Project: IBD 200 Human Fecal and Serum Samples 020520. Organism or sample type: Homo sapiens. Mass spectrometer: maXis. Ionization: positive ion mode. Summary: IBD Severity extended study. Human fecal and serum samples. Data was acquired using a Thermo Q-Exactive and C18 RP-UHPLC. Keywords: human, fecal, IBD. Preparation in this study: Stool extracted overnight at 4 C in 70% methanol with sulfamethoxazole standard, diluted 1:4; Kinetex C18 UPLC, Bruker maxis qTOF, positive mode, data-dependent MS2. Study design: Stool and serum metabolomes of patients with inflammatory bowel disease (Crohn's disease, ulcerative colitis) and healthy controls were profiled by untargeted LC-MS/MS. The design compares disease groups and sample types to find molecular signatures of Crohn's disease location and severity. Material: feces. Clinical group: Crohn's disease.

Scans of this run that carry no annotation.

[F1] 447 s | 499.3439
high, above 50% of base peak: [481.3258 449.2533 413.2364]
mid, 15-50%: [483.3357 482.3337 450.2558 431.2534 251.1222 179.0675 177.0895]

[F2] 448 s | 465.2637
high, above 50% of base peak: [419.2517]
mid, 15-50%: [420.2603 165.0919]
low, below 15%: [463.3010 166.0910 90.9772]

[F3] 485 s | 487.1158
high, above 50% of base peak: [485.1138]
mid, 15-50%: [487.1091 485.3630]
low, below 15%: [485.3242 485.2287 262.9280 216.9246 209.0797 128.9532 123.0438]

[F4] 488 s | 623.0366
high, above 50% of base peak: [623.0322 540.0064]
mid, 15-50%: [558.0154 477.9907 475.9948 455.9891 393.9713]
low, below 15%: [541.0058 415.9727 413.9767]

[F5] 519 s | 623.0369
high, above 50% of base peak: [623.0310 540.0054]
mid, 15-50%: [558.0153 477.9894 475.9933 455.9882 413.9753 393.9742]
low, below 15%: [415.9714 331.9574]

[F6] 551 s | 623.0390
high, above 50% of base peak: [623.0326 540.0073]
mid, 15-50%: [558.0165 477.9909]
low, below 15%: [475.9951 455.9894 415.9704 413.9754 393.9705 289.9437]

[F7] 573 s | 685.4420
high, above 50% of base peak: [685.4380]
low, below 15%: [682.7732 291.1586 237.1129 223.0952 221.1127 209.0771 184.8900 137.0573 123.0434]

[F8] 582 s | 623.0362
high, above 50% of base peak: [623.0312 540.0072]
mid, 15-50%: [558.0151 477.9884 475.9940 455.9866 413.9742 393.9708]
low, below 15%: [541.0074 415.9713]

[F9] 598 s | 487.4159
high, above 50% of base peak: [487.4126]
mid, 15-50%: [485.3965 216.9256 184.8907 90.9761]
low, below 15%: [335.1801 209.0804 197.0793 123.0416 80.9484]

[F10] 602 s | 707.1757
high, above 50% of base peak: [707.1687]
mid, 15-50%: [200.9537]
low, below 15%: [349.1982 323.1794 283.1094 226.9501 216.9211 193.0807 181.0800 132.9841]

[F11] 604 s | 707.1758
high, above 50% of base peak: [707.1702]
mid, 15-50%: [200.9501]
low, below 15%: [425.2234 365.1927 293.1402 237.1048 235.0911 226.9541 216.9211 158.9650]

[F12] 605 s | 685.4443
high, above 50% of base peak: [685.4342]
mid, 15-50%: [216.9220]
low, below 15%: [441.2082 263.0905 253.1060 226.9506 218.9232 197.0788 137.0584 123.0396]

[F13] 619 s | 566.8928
high, above 50% of base peak: [226.9521]
mid, 15-50%: [362.9248]
low, below 15%: [565.2859 295.1494 294.9396 209.0807 158.9655 137.0578 123.0417 90.9797]

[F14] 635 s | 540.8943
high, above 50% of base peak: [200.9530]
mid, 15-50%: [539.2773 336.9266 251.1265 123.0407]
low, below 15%: [538.2598 404.9197 237.1107 226.9530 181.0827]

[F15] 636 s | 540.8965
high, above 50% of base peak: [200.9516]
mid, 15-50%: [336.9260]
low, below 15%: [539.2872 253.1039 251.1273 237.1097 226.9473 221.1171 137.0582 123.0407]

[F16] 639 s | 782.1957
high, above 50% of base peak: [782.1917]
mid, 15-50%: [226.9537 200.9528]
low, below 15%: [376.9442 323.1467 265.1073 251.1294 218.9211 158.9634 123.0437]

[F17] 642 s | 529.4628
high, above 50% of base peak: [529.4620 158.9640]
mid, 15-50%: [226.9516 200.9548 90.9774]
low, below 15%: [527.4420 527.2463 211.0917 163.0742 123.0394]

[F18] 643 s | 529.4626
high, above 50% of base peak: [529.4559 158.9631]
mid, 15-50%: [527.4386 226.9542 200.9523 123.0411 90.9765]
low, below 15%: [179.0711 137.0575 123.0780]

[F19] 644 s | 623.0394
high, above 50% of base peak: [540.0074 226.9512]
mid, 15-50%: [477.9919 475.9892 413.9770 393.9741 216.9241 200.9487 90.9752]
low, below 15%: [558.0159]

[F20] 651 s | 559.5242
high, above 50% of base peak: [559.5180]
mid, 15-50%: [557.4912 226.9513 216.9215 158.9656 123.0410]
low, below 15%: [195.1008 121.0610 90.9780 80.9482]

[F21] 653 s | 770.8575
high, above 50% of base peak: [226.9516]
mid, 15-50%: [362.9241]
low, below 15%: [767.7276 430.9131 336.9334 299.1270 253.1045 216.9236 209.0775 123.0440]

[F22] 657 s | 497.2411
high, above 50% of base peak: [226.9527 158.9653]
mid, 15-50%: [237.1086 90.9766]
low, below 15%: [251.1256 235.1302 223.0939 195.1003 161.0165 123.0421]

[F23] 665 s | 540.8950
high, above 50% of base peak: [200.9530]
mid, 15-50%: [336.9246]
low, below 15%: [539.3316 539.2855 349.1966 282.2794 226.9505 197.0842 179.0691 123.0433]

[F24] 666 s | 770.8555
high, above 50% of base peak: [226.9531]
mid, 15-50%: [430.9127 362.9248 294.9394 200.9550]
low, below 15%: [364.9256 237.1124 158.9663 137.0563 123.0416]

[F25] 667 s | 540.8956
high, above 50% of base peak: [200.9523]
low, below 15%: [282.2841 257.2698 237.1088 223.0962 197.0798 184.8881 181.0817 123.0428 64.9783]

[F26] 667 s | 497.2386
high, above 50% of base peak: [158.9642 90.9773]
mid, 15-50%: [251.1281 226.9526 123.0416]
low, below 15%: [307.1522 295.1456 237.1099 179.0666 164.0805]

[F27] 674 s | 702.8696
high, above 50% of base peak: [226.9528]
mid, 15-50%: [158.9649]
low, below 15%: [672.4116 362.9283 294.9323 279.1190 237.1091 223.0910 200.9505 90.9777]

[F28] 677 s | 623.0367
high, above 50% of base peak: [623.0331 540.0094]
mid, 15-50%: [558.0197 477.9982 415.9755 226.9520 216.9240 200.9526 90.9779 80.9473]

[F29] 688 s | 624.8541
high, above 50% of base peak: [622.0292]
mid, 15-50%: [623.0320]
low, below 15%: [540.0059 477.9915 226.9514 216.9207 123.0413]

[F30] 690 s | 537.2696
high, above 50% of base peak: [200.9526]
mid, 15-50%: [237.1091 123.0421]
low, below 15%: [336.9298 226.9521 197.0792 181.0842 158.9651 90.9768 64.9780]

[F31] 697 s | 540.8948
high, above 50% of base peak: [200.9525]
mid, 15-50%: [237.1107]
low, below 15%: [336.9232 256.2640 181.0830 179.0701 158.9637 132.9879 123.0417 90.9774]

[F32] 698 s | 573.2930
high, above 50% of base peak: [571.5060]
mid, 15-50%: [200.9532 123.0422 90.9776]
low, below 15%: [253.1068 237.1095 230.9856 226.9529 181.0839 137.0578]

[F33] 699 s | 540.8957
high, above 50% of base peak: [200.9529]
mid, 15-50%: [311.2932]
low, below 15%: [311.1506 256.2640 237.1079 226.9503 193.0958 181.0852 165.0547 123.0429]

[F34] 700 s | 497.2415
high, above 50% of base peak: [226.9530 158.9640 90.9767]
mid, 15-50%: [223.0967]
low, below 15%: [336.7991 235.1324 193.0844 177.0920 163.0719 123.0410]

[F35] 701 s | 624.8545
high, above 50% of base peak: [622.0291]
mid, 15-50%: [623.0380]
low, below 15%: [558.0163 540.0090 226.9509 216.9247 200.9508]

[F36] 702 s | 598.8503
high, above 50% of base peak: [226.9521]
mid, 15-50%: [336.9290 200.9526 123.0425]
low, below 15%: [597.3088 595.3110 362.9218 328.8941 326.8953 158.9658]

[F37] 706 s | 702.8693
high, above 50% of base peak: [226.9514]
mid, 15-50%: [362.9265 158.9639]
low, below 15%: [699.6158 430.9192 237.1096 216.9218 200.9538 181.0837 90.9784]

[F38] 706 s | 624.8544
high, above 50% of base peak: [622.0290]
mid, 15-50%: [623.0320]
low, below 15%: [540.0072 226.9531 200.9529 158.9633]

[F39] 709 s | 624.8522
high, above 50% of base peak: [622.0278]
low, below 15%: [623.0306 540.0034 226.9513 216.9242 158.9642]

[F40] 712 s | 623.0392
high, above 50% of base peak: [623.0314 540.0039 226.9510]
mid, 15-50%: [477.9874 475.9889 413.9768 216.9267 200.9536]
low, below 15%: [415.9669 158.9648]

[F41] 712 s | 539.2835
high, above 50% of base peak: [200.9522]
mid, 15-50%: [237.1094 123.0425]
low, below 15%: [311.2960 256.2624 235.1297 209.0822 193.0829 181.0800 64.9783]

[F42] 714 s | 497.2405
high, above 50% of base peak: [158.9645 90.9768]
mid, 15-50%: [226.9502]
low, below 15%: [237.1090 195.0994 137.0587 132.9876 124.0503 123.0408 83.0615]

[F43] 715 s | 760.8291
high, above 50% of base peak: [226.9524]
mid, 15-50%: [420.8882 354.8928 352.8976 216.9236 200.9529 158.9653]
low, below 15%: [430.9086 422.8814 362.9230]

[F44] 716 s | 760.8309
high, above 50% of base peak: [226.9524]
mid, 15-50%: [420.8857 352.8945 216.9230 200.9509 158.9639]
low, below 15%: [757.6616 430.9219 218.9224 195.0993]

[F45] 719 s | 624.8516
high, above 50% of base peak: [622.0294]
low, below 15%: [623.0330 558.0185 540.0063 226.9513 216.9222 200.9527 90.9771]

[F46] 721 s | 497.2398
high, above 50% of base peak: [226.9515 158.9640 90.9764]
mid, 15-50%: [237.1118 193.0841 123.0430]
low, below 15%: [318.7923 191.0661 181.0863 179.0672]

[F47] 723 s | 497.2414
high, above 50% of base peak: [226.9519 158.9633 90.9768]
mid, 15-50%: [237.1050]
low, below 15%: [495.2584 195.0982 193.0866 181.0816 179.0663 123.0404]

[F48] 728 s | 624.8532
high, above 50% of base peak: [622.0287]
low, below 15%: [623.0327 540.0042 226.9540 216.9228 158.9635]

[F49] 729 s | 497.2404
high, above 50% of base peak: [158.9638 90.9774]
mid, 15-50%: [295.1499 226.9505 123.0428]
low, below 15%: [237.1090 223.0933 209.0800 197.0787 83.0601]

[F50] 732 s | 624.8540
high, above 50% of base peak: [622.0289]
mid, 15-50%: [623.0301]
low, below 15%: [540.0043 226.9507 216.9252 158.9647]

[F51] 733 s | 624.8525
high, above 50% of base peak: [622.0296]
mid, 15-50%: [623.0317 226.9527]
low, below 15%: [540.0081 477.9937 216.9235 200.9532 123.0414]

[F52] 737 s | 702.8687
high, above 50% of base peak: [226.9521]
mid, 15-50%: [362.9285]
low, below 15%: [700.6193 699.5864 430.9167 294.9375 158.9642 123.0420 90.9770]

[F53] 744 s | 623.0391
high, above 50% of base peak: [623.0336 540.0029 226.9525 216.9227]
mid, 15-50%: [558.0226 477.9873 475.9837 200.9512 158.9642 90.9767]

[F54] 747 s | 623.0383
high, above 50% of base peak: [623.0300 540.0067 226.9528 216.9227]
mid, 15-50%: [541.0123 477.9907]
low, below 15%: [558.0184 476.0018 237.1120 193.0860]

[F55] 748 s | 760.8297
high, above 50% of base peak: [226.9526]
mid, 15-50%: [420.8852 362.9237 354.8982 352.8962 216.9228 123.0399]
low, below 15%: [351.1773 200.9521 158.9635]

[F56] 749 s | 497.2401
high, above 50% of base peak: [158.9647 90.9772]
mid, 15-50%: [226.9517]
low, below 15%: [495.2699 237.1093 235.1329 221.1164 181.0813 137.0554 121.0646]

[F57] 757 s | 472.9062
high, above 50% of base peak: [200.9529]
mid, 15-50%: [471.2177]
low, below 15%: [471.3355 311.1439 251.1292 209.0804 195.0987 191.0647 132.9862 123.0415]

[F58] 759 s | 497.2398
high, above 50% of base peak: [226.9527 158.9642 90.9770]
mid, 15-50%: [237.1099 181.0841]
low, below 15%: [281.1321 251.1271 195.0983 123.0427 83.0615]

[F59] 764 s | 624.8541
high, above 50% of base peak: [622.0281]
mid, 15-50%: [623.0312]
low, below 15%: [540.0046 477.9871 226.9513 216.9233 200.9544 123.0409]

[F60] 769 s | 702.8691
high, above 50% of base peak: [226.9521]
mid, 15-50%: [362.9295]
low, below 15%: [699.6301 430.9132 294.9404 237.1071 158.9640 123.0413]

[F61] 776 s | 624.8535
high, above 50% of base peak: [622.0287]
mid, 15-50%: [623.0347]
low, below 15%: [540.0084 477.9852 226.9512]

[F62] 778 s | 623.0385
high, above 50% of base peak: [623.0335 540.0022 226.9529]
mid, 15-50%: [558.0144 477.9830 455.9877 331.9539 216.9250 200.9526 158.9669]

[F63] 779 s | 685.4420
high, above 50% of base peak: [685.4363]
low, below 15%: [683.6339 683.3387 253.1012 237.1072 226.9507 216.9216 200.9545 181.0865 137.0571]

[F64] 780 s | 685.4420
high, above 50% of base peak: [685.4364]
low, below 15%: [683.3477 383.1701 237.1096 226.9535 218.9186 216.9232 200.9534 195.0992 158.9642]

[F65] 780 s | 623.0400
high, above 50% of base peak: [623.0339 540.0035 477.9910 226.9516]
mid, 15-50%: [558.0104 415.9728 216.9234 200.9543 158.9645 90.9776]

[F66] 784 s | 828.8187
high, above 50% of base peak: [226.9522]
mid, 15-50%: [488.8863 420.8836 362.9264 352.8981 216.9198 200.9548]
low, below 15%: [430.9090 422.8790 294.9406]

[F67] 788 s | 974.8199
high, above 50% of base peak: [430.9146 362.9252 226.9518]
mid, 15-50%: [702.8633 566.8900 498.9026]
low, below 15%: [634.8798 567.8917 158.9651 90.9769]

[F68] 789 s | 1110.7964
high, above 50% of base peak: [702.8651 226.9518]
mid, 15-50%: [838.8431 770.8471 634.8818 566.8893 498.9023 430.9124]
low, below 15%: [608.8716 362.9267]

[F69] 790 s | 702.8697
high, above 50% of base peak: [226.9518]
mid, 15-50%: [362.9255 158.9643]
low, below 15%: [430.9144 294.9429 90.9765]

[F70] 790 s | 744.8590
high, above 50% of base peak: [336.9272 200.9525]
mid, 15-50%: [404.9135 226.9519]
low, below 15%: [540.8870 472.9010 446.9045 337.9285 158.9644 83.0601]

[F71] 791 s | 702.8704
high, above 50% of base peak: [226.9518]
mid, 15-50%: [362.9258 158.9647]
low, below 15%: [430.9127 294.9399 227.9576 90.9767]

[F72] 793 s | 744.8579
high, above 50% of base peak: [336.9273 200.9525]
mid, 15-50%: [472.9036 404.9175 226.9533]
low, below 15%: [514.8787 405.9154 337.9250 268.9451 158.9642]

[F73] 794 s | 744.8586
high, above 50% of base peak: [336.9284 200.9525]
mid, 15-50%: [472.9034 404.9105 226.9514 158.9626]
low, below 15%: [540.8896 362.9204 337.9298 90.9761]
